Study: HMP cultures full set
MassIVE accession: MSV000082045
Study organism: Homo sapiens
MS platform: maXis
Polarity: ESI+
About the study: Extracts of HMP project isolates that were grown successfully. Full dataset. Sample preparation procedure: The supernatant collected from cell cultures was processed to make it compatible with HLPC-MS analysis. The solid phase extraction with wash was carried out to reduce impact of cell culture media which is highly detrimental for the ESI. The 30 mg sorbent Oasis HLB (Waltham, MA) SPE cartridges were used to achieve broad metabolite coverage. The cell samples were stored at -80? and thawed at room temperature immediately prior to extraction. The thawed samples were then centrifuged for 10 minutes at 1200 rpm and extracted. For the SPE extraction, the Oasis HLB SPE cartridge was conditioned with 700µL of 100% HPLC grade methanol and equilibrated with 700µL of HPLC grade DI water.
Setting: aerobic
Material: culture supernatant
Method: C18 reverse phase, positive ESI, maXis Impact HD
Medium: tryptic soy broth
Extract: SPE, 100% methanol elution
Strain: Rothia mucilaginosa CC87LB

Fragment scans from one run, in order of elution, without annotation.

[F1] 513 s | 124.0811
83.0544 / 0.03
97.0732 / 0.06
106.0670 / 0.04
124.0816 / 1.00

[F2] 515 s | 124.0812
80.0457 / 0.08
84.0520 / 0.04
124.0807 / 1.00

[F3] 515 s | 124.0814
82.9375 / 0.05
83.0514 / 0.05
97.0666 / 0.07
106.0656 / 0.04
115.9651 / 0.07
117.9653 / 0.04
122.0810 / 0.05
124.0815 / 1.00

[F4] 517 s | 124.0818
83.0508 / 0.03
106.0694 / 0.03
124.0818 / 1.00

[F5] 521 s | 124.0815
80.0498 / 0.06
83.0529 / 0.08
106.0662 / 0.04
124.0812 / 1.00

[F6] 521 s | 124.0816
83.0508 / 0.07
93.9495 / 0.02
106.0650 / 0.08
109.0659 / 0.03
116.9687 / 0.03
124.0815 / 1.00

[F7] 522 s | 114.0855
79.0474 / 0.08
88.9220 / 0.07
89.9939 / 0.06
96.0734 / 0.06
99.0005 / 0.14
108.0055 / 0.07
109.0030 / 0.15
114.0867 / 1.00

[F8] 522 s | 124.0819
85.0596 / 0.04
106.0630 / 0.04
124.0833 / 1.00

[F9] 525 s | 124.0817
83.0540 / 0.04
106.0650 / 0.05
124.0821 / 1.00

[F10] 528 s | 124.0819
106.0694 / 0.03
124.0812 / 1.00

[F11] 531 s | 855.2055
225.0409 / 0.10
285.0117 / 0.08
299.0601 / 0.20
300.0628 / 0.10
355.0678 / 0.10
356.0713 / 0.13
357.0633 / 0.09
371.1035 / 0.26
372.1006 / 0.13
373.0962 / 0.18
430.0888 / 0.10
446.1173 / 0.09
447.1179 / 0.10
855.2075 / 1.00

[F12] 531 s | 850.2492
167.0524 / 0.33
223.0626 / 0.48
225.0417 / 1.00
266.9943 / 0.27
285.0084 / 0.69
299.0592 / 0.99
300.0603 / 0.51
355.0702 / 0.95
356.0709 / 0.33
359.0271 / 0.63
371.0997 / 0.96
429.0868 / 0.30
445.1195 / 0.66
446.1169 / 0.30

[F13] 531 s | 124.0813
78.0292 / 0.09
84.0576 / 0.12
112.0293 / 0.07
124.0830 / 1.00

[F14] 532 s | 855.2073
223.0622 / 0.12
225.0424 / 0.11
285.0088 / 0.10
299.0627 / 0.12
300.0602 / 0.08
355.0689 / 0.10
356.0720 / 0.13
371.1031 / 0.22
372.1011 / 0.14
373.0987 / 0.12
445.1205 / 0.09
446.1247 / 0.09
447.1183 / 0.07
855.2076 / 1.00

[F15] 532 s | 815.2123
149.0410 / 0.37
167.0522 / 0.29
225.0415 / 0.32
239.0933 / 0.75
285.0051 / 0.31
295.1021 / 0.18
299.0607 / 0.78
300.0603 / 0.27
355.0718 / 1.00
356.0695 / 0.39
357.0687 / 0.18
359.0274 / 0.28
415.0408 / 0.16
429.0826 / 0.15

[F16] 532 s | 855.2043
223.0616 / 0.08
225.0411 / 0.12
299.0699 / 0.07
300.0587 / 0.06
355.0718 / 0.12
356.0681 / 0.09
359.0312 / 0.08
360.0303 / 0.07
371.0998 / 0.23
372.1008 / 0.21
373.0960 / 0.16
429.0935 / 0.08
445.1256 / 0.09
855.2055 / 1.00

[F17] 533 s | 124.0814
78.0280 / 0.05
83.0523 / 0.06
106.0648 / 0.07
124.0821 / 1.00

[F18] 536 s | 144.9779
85.0183 / 0.04
86.0895 / 0.06
108.9374 / 0.04
121.9614 / 1.00
123.9580 / 0.18
131.9584 / 0.22
144.9765 / 0.12

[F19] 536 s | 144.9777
75.9375 / 0.03
103.9488 / 0.03
120.9097 / 0.03
121.9604 / 1.00
123.9580 / 0.13
131.9561 / 0.11
144.9743 / 0.20

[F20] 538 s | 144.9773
85.0271 / 0.05
91.0492 / 0.06
103.9525 / 0.06
121.9608 / 1.00
123.9575 / 0.24
131.9410 / 0.04
131.9557 / 0.04
144.9773 / 0.23

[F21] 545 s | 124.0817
102.9376 / 0.06
105.0331 / 0.04
106.0678 / 0.23
124.0800 / 1.00

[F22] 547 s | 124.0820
82.9288 / 0.03
106.0672 / 0.04
124.0814 / 1.00

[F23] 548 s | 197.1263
80.9407 / 0.07
94.0653 / 0.04
114.0858 / 0.10
141.1288 / 0.07
154.0652 / 0.09
154.1196 / 0.10
197.1263 / 1.00

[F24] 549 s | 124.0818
106.0670 / 0.11
107.0492 / 0.05
107.0743 / 0.08
124.0821 / 1.00

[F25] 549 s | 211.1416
86.0876 / 0.19
119.0531 / 0.10
127.0820 / 0.10
135.1080 / 0.08
154.0661 / 0.15
183.1534 / 0.11
194.1160 / 0.06
211.1417 / 1.00

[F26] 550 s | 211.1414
86.0878 / 0.12
98.0531 / 0.10
114.0853 / 0.04
123.1140 / 0.03
152.1456 / 0.05
154.0510 / 0.06
156.0846 / 0.04
168.0732 / 0.08
171.1049 / 0.04
175.2069 / 0.08
183.1454 / 0.08
184.1496 / 0.04
193.1546 / 0.05
211.1433 / 1.00

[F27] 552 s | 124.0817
80.0392 / 0.03
96.0741 / 0.05
106.0680 / 0.07
107.0544 / 0.04
124.0806 / 1.00

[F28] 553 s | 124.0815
78.0270 / 0.04
124.0822 / 1.00

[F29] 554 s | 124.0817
105.0547 / 0.03
106.0676 / 0.02
107.0605 / 0.06
124.0816 / 1.00

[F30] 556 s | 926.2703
223.0626 / 0.28
225.0394 / 0.52
285.0110 / 0.35
299.0606 / 0.59
300.0607 / 0.19
355.0706 / 0.55
356.0700 / 0.24
359.0277 / 0.19
371.1014 / 1.00
372.1007 / 0.27
373.0986 / 0.24
429.0891 / 0.33
445.1196 / 0.46
447.1214 / 0.19

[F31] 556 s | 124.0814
80.0379 / 0.10
84.0559 / 0.08
106.0675 / 0.12
124.0819 / 1.00

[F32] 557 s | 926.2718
223.0624 / 0.36
225.0415 / 0.21
266.9975 / 0.21
285.0088 / 0.27
299.0634 / 0.30
355.0711 / 0.63
359.0292 / 0.28
371.1025 / 1.00
372.1012 / 0.41
429.0911 / 0.24
445.1214 / 0.43
446.1226 / 0.25
447.1169 / 0.21
922.0079 / 0.21

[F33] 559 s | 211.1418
86.0878 / 0.24
98.0502 / 0.19
99.8643 / 0.05
114.0883 / 0.17
139.1231 / 0.15
154.8825 / 0.15
182.1350 / 0.08
185.1623 / 0.08
211.1413 / 1.00

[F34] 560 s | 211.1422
86.0897 / 0.10
137.0983 / 0.06
138.1204 / 0.08
140.0638 / 0.05
152.0663 / 0.07
154.0654 / 0.06
167.0692 / 0.05
170.1869 / 0.10
183.1463 / 0.09
211.1401 / 1.00

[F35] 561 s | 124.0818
83.0503 / 0.03
85.0259 / 0.05
106.0666 / 0.13
124.0817 / 1.00

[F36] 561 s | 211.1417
86.0885 / 0.26
98.0514 / 0.13
133.0779 / 0.06
135.1129 / 0.10
137.0897 / 0.09
138.1215 / 0.08
139.1267 / 0.05
152.1393 / 0.05
164.0767 / 0.06
168.0781 / 0.10
183.1390 / 0.05
194.0561 / 0.05
194.1114 / 0.06
211.1421 / 1.00

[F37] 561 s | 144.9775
98.0526 / 0.02
100.1030 / 0.02
119.0793 / 0.02
121.9609 / 1.00
122.9665 / 0.02
123.9602 / 0.23
126.0444 / 0.04
131.9535 / 0.05
133.9544 / 0.05
144.9765 / 0.24

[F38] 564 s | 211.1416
86.0660 / 0.05
86.0885 / 0.16
98.0520 / 0.13
110.0664 / 0.11
110.1006 / 0.05
135.1112 / 0.07
138.1214 / 0.11
183.1465 / 0.05
194.1265 / 0.08
211.1430 / 1.00

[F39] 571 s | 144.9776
98.0544 / 0.02
121.9612 / 1.00
122.9640 / 0.05
123.9602 / 0.11
131.9574 / 0.09
133.9560 / 0.02
144.9771 / 0.29

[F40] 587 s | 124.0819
83.0542 / 0.05
106.0652 / 0.11
107.9587 / 0.02
124.0822 / 1.00

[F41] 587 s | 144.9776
121.9604 / 1.00
122.9604 / 0.03
123.9598 / 0.09
131.9570 / 0.12
144.9798 / 0.30

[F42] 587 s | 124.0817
83.0540 / 0.02
106.0649 / 0.10
124.0818 / 1.00

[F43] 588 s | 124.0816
106.0692 / 0.10
107.0555 / 0.02
108.0387 / 0.03
124.0804 / 1.00

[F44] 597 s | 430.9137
82.9373 / 0.08
90.9692 / 0.28
158.9596 / 0.53
162.0068 / 0.07
178.9697 / 0.07
184.8833 / 0.18
196.8676 / 0.07
226.9505 / 1.00
230.9810 / 0.11
265.0761 / 0.09
345.1528 / 0.06
372.1600 / 0.06
405.1173 / 0.09
428.3203 / 0.09

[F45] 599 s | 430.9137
90.9712 / 0.48
158.9583 / 0.40
184.8717 / 0.04
226.9483 / 1.00
264.9128 / 0.05
294.9505 / 0.05
325.0494 / 0.04
331.1353 / 0.06
331.3663 / 0.02
332.1836 / 0.03
388.1964 / 0.03
429.2206 / 0.04
429.2981 / 0.07

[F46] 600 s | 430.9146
90.9387 / 0.05
90.9683 / 0.55
92.9720 / 0.03
158.9615 / 0.50
184.8839 / 0.09
226.9510 / 1.00
228.9544 / 0.03
311.2943 / 0.05
327.1359 / 0.03
348.1841 / 0.03
350.1357 / 0.03
355.2350 / 0.03
404.2824 / 0.04
429.3109 / 0.04

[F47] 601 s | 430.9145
90.9688 / 0.45
158.9604 / 0.34
174.1201 / 0.03
226.9141 / 0.04
226.9497 / 1.00
227.9529 / 0.06
227.9860 / 0.03
252.9693 / 0.02
293.0605 / 0.03
311.2990 / 0.03
391.1106 / 0.03
429.1924 / 0.03
429.2850 / 0.03
429.3152 / 0.04

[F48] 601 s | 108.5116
86.9979 / 0.62
87.9960 / 0.19
95.0064 / 0.27
96.0021 / 1.00
96.9644 / 0.07
97.0042 / 0.34
98.0002 / 0.14
99.9975 / 0.11
100.1244 / 0.04
106.0087 / 0.35
107.0057 / 0.11

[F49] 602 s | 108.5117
77.9916 / 0.05
86.0002 / 0.10
86.9970 / 1.00
87.0749 / 0.03
87.9972 / 0.06
90.9401 / 0.02
95.0056 / 0.11
96.0028 / 0.84
97.0030 / 0.24
98.0048 / 0.04
99.9407 / 0.04
105.0081 / 0.08
106.0092 / 0.12
107.0079 / 0.02

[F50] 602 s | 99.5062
77.9898 / 0.02
78.9906 / 0.08
86.9970 / 0.25
87.9975 / 0.31
88.9954 / 0.04
92.9391 / 0.03
96.0034 / 0.20
97.0030 / 1.00
98.0013 / 0.04

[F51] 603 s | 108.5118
77.9905 / 0.06
85.9996 / 0.07
86.9970 / 1.00
87.9972 / 0.06
90.9411 / 0.02
95.0052 / 0.08
96.0029 / 0.91
97.0031 / 0.04
98.0053 / 0.02
105.0088 / 0.15
106.0082 / 0.11

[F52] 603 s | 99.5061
74.9287 / 0.03
77.9910 / 0.03
86.9971 / 0.62
87.9972 / 0.38
96.0027 / 0.65
97.0035 / 1.00
98.0019 / 0.14

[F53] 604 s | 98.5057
77.9919 / 0.08
85.9981 / 0.02
86.9966 / 1.00
87.9972 / 0.08
90.9411 / 0.09
92.9418 / 0.03
95.0064 / 0.04
96.0026 / 0.95
97.0037 / 0.28

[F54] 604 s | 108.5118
77.9896 / 0.07
85.9989 / 0.08
86.9973 / 0.91
95.0047 / 0.12
96.0031 / 1.00
97.0029 / 0.04
98.0059 / 0.03
99.0067 / 0.02
99.9418 / 0.03
105.0086 / 0.07
106.0084 / 0.04

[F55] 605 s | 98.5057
77.9914 / 0.06
85.9989 / 0.06
86.9970 / 1.00
87.9981 / 0.03
88.0158 / 0.02
89.9972 / 0.02
90.9407 / 0.04
95.0059 / 0.07
96.0027 / 1.00
97.0032 / 0.09

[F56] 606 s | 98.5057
77.9911 / 0.04
85.9990 / 0.07
86.9969 / 0.95
87.9976 / 0.03
90.9415 / 0.03
95.0061 / 0.04
96.0028 / 1.00
97.0046 / 0.07

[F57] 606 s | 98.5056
77.9895 / 0.06
85.9988 / 0.04
86.9966 / 1.00
87.9968 / 0.02
90.9392 / 0.05
95.0063 / 0.05
96.0025 / 0.88
97.0037 / 0.05

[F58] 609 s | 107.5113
85.9990 / 1.00
86.9974 / 0.88
88.9277 / 0.12
88.9475 / 0.08
89.9587 / 0.11
90.1169 / 0.06
93.0137 / 0.21
95.0041 / 0.65
96.0027 / 0.76
97.9541 / 0.12
104.0099 / 0.09

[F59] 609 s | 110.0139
77.9910 / 0.07
85.9982 / 0.04
86.9968 / 1.00
87.9974 / 0.03
90.9397 / 0.02
95.0049 / 0.04
96.0023 / 0.91
97.0026 / 0.04
98.0066 / 0.03
99.0069 / 0.06
99.9415 / 0.03
105.0078 / 0.10

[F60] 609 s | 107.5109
77.9889 / 0.08
84.0062 / 0.06
85.9988 / 0.79
86.9952 / 0.11
88.9247 / 0.19
89.9222 / 0.10
89.9330 / 0.09
93.0135 / 0.20
95.0044 / 1.00
96.0030 / 0.21
97.0064 / 0.06

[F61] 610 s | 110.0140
77.9915 / 0.06
85.9987 / 0.06
86.9968 / 1.00
90.9399 / 0.02
95.0053 / 0.05
96.0024 / 0.79
97.0032 / 0.04
98.0048 / 0.03
99.0055 / 0.09
99.9423 / 0.04
105.0083 / 0.07

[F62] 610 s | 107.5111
77.9928 / 0.16
78.9902 / 0.13
84.0049 / 0.19
86.0001 / 0.79
86.9969 / 1.00
88.9217 / 0.14
89.9308 / 0.08
90.9420 / 0.09
93.0162 / 0.10
95.0042 / 0.94
95.9877 / 0.11
96.0044 / 0.18
96.1019 / 0.05
104.0101 / 0.11

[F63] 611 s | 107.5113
76.9938 / 0.07
83.9594 / 0.10
85.9994 / 1.00
86.9976 / 0.55
88.0003 / 0.08
88.9246 / 0.15
91.9368 / 0.08
93.0135 / 0.07
94.0051 / 0.09
95.0054 / 0.91
96.0023 / 0.11
97.9462 / 0.07
104.0158 / 0.15
105.0057 / 0.14

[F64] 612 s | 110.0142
77.9913 / 0.07
85.9992 / 0.04
86.9971 / 1.00
95.0065 / 0.03
96.0026 / 0.90
97.0028 / 0.04
98.0071 / 0.03
99.0060 / 0.09
99.9410 / 0.02
105.0080 / 0.10

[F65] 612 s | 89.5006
77.9916 / 0.03
85.9990 / 0.11
86.9967 / 1.00

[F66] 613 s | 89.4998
77.9868 / 0.03
79.0095 / 0.02
85.9977 / 0.04
86.9963 / 1.00

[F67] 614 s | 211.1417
84.9565 / 0.11
86.0903 / 0.13
98.0529 / 0.10
118.8991 / 0.05
125.9811 / 0.08
131.9230 / 0.11
138.1229 / 0.11
149.9532 / 0.04
155.1494 / 0.19
172.1329 / 0.07
182.1348 / 0.06
183.1443 / 0.07
187.9896 / 0.06
211.1422 / 1.00

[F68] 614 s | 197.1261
83.9191 / 0.08
84.9541 / 0.06
90.9421 / 0.08
98.0519 / 0.17
127.0810 / 0.06
128.9471 / 0.08
139.9364 / 0.08
140.9465 / 0.09
142.9601 / 0.06
153.0609 / 0.06
154.0715 / 0.07
154.9687 / 0.06
169.1296 / 0.17
197.1268 / 1.00

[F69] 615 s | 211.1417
86.0898 / 0.09
86.9682 / 0.04
96.0693 / 0.06
108.9065 / 0.06
109.0670 / 0.05
114.0779 / 0.04
117.9372 / 0.04
126.1236 / 0.05
151.9588 / 0.05
154.0723 / 0.17
162.0045 / 0.07
170.9162 / 0.04
182.0334 / 0.08
211.1397 / 1.00

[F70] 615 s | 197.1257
98.0530 / 0.13
119.9482 / 0.06
124.1108 / 0.06
126.9310 / 0.07
140.9465 / 0.06
142.9644 / 0.06
149.9562 / 0.15
153.0929 / 0.06
154.0703 / 0.06
154.9509 / 0.05
169.1292 / 0.11
172.9718 / 0.08
173.0753 / 0.08
197.1248 / 1.00

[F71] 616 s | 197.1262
96.9994 / 0.06
100.0656 / 0.04
113.9356 / 0.06
125.9582 / 0.10
140.9448 / 0.10
141.1329 / 0.16
144.9584 / 0.07
154.0640 / 0.14
168.9745 / 0.05
169.1290 / 0.18
172.9745 / 0.08
182.0873 / 0.08
183.9890 / 0.06
197.1247 / 1.00

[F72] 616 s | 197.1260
108.9975 / 0.05
112.9315 / 0.05
113.0671 / 0.08
119.9387 / 0.06
125.9605 / 0.05
131.9559 / 0.06
144.9572 / 0.05
152.1085 / 0.06
152.9924 / 0.06
154.0665 / 0.07
159.9704 / 0.05
169.1096 / 0.05
169.1287 / 0.20
197.1246 / 1.00

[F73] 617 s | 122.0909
75.9580 / 0.04
79.0486 / 0.10
84.9483 / 0.10
90.9390 / 0.12
98.9859 / 0.10
99.9433 / 0.23
105.0620 / 1.00
106.0568 / 0.08
108.9490 / 0.06
113.9582 / 0.38
115.9336 / 0.07
122.0915 / 0.37

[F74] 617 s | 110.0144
77.9919 / 0.05
85.9999 / 0.04
86.9973 / 1.00
87.9976 / 0.03
95.0057 / 0.05
96.0031 / 0.81
97.0041 / 0.03
99.0063 / 0.11
99.9423 / 0.03
105.0086 / 0.08

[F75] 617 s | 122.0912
99.9389 / 0.06
104.0529 / 0.09
105.0360 / 0.05
105.0621 / 1.00
108.9517 / 0.07
113.0048 / 0.12
113.9568 / 0.16
119.0233 / 0.11
122.0900 / 0.38

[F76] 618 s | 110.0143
77.9919 / 0.07
85.9999 / 0.07
86.9969 / 1.00
95.0053 / 0.05
96.0027 / 0.91
97.0033 / 0.05
98.0069 / 0.03
99.0070 / 0.15
105.0092 / 0.16
108.0135 / 0.03

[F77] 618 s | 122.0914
79.0494 / 0.06
89.9414 / 0.08
97.9910 / 0.12
99.9420 / 0.19
105.0302 / 0.09
105.0629 / 1.00
112.9539 / 0.07
113.9406 / 0.03
117.9515 / 0.10
122.0945 / 0.27

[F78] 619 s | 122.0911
77.0305 / 0.06
90.9512 / 0.04
99.9431 / 0.11
100.9377 / 0.04
103.0474 / 0.08
105.0175 / 0.06
105.0629 / 1.00
108.9545 / 0.08
113.9577 / 0.16
117.9483 / 0.04
119.8650 / 0.06
122.0888 / 0.22

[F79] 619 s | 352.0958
120.0533 / 0.15
132.9385 / 0.13
141.9605 / 0.10
207.0150 / 0.14
230.9748 / 0.10
240.0810 / 0.12
263.8743 / 0.15
279.8971 / 0.11
283.0740 / 0.14
286.0971 / 0.13
287.0382 / 0.21
289.0526 / 0.26
290.8546 / 0.11
329.0802 / 1.00

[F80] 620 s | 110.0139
76.9925 / 0.02
77.9906 / 0.08
85.9996 / 0.09
86.9972 / 1.00
87.9968 / 0.05
90.9370 / 0.02
95.0029 / 0.04
96.0025 / 0.81
97.0027 / 0.04
99.0055 / 0.19
99.9396 / 0.04
105.0087 / 0.19
106.0089 / 0.13
108.0092 / 0.04

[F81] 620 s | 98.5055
86.9969 / 1.00
90.9390 / 0.09
95.0037 / 0.06
96.0027 / 0.98

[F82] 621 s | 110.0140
77.9903 / 0.04
85.9986 / 0.04
86.9967 / 1.00
87.9973 / 0.02
95.0060 / 0.09
96.0025 / 0.92
97.0223 / 0.03
98.0065 / 0.03
99.0073 / 0.10
105.0095 / 0.09
106.0090 / 0.07
110.0125 / 0.03

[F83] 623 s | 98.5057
86.0000 / 0.08
86.9971 / 0.69
87.0987 / 0.07
90.9425 / 0.05
95.0105 / 0.08
96.0026 / 1.00
97.0020 / 0.06

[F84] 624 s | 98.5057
85.9988 / 0.29
86.9588 / 0.07
86.9964 / 0.65
87.1166 / 0.06
88.9446 / 0.08
90.9410 / 0.09
95.0050 / 0.12
96.0034 / 1.00

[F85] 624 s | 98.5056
81.9287 / 0.05
85.9986 / 0.11
86.9964 / 1.00
90.9418 / 0.17
95.0058 / 0.09
96.0024 / 0.58
96.9893 / 0.06

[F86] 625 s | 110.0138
77.9915 / 0.07
85.9985 / 0.03
86.9968 / 1.00
95.0069 / 0.10
95.0253 / 0.04
96.0025 / 0.78
97.0016 / 0.04
98.0091 / 0.03
99.9406 / 0.06
105.0102 / 0.06

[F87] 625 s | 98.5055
86.0007 / 0.14
86.9974 / 0.44
87.9967 / 0.14
90.9411 / 0.26
96.0018 / 1.00

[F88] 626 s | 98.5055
85.9992 / 0.28
86.9971 / 1.00
87.9955 / 0.17
90.0008 / 0.12
90.9416 / 0.33
95.0059 / 0.11
96.0016 / 0.91

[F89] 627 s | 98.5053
74.9305 / 0.06
85.9967 / 0.14
86.9975 / 1.00
96.0023 / 0.82
97.0046 / 0.16

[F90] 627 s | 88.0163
76.9970 / 1.00
85.9971 / 0.56

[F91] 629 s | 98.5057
77.9914 / 0.11
86.0011 / 0.08
86.9975 / 1.00
87.0792 / 0.07
88.9594 / 0.04
94.0506 / 0.07
95.0045 / 0.06
96.0028 / 0.91
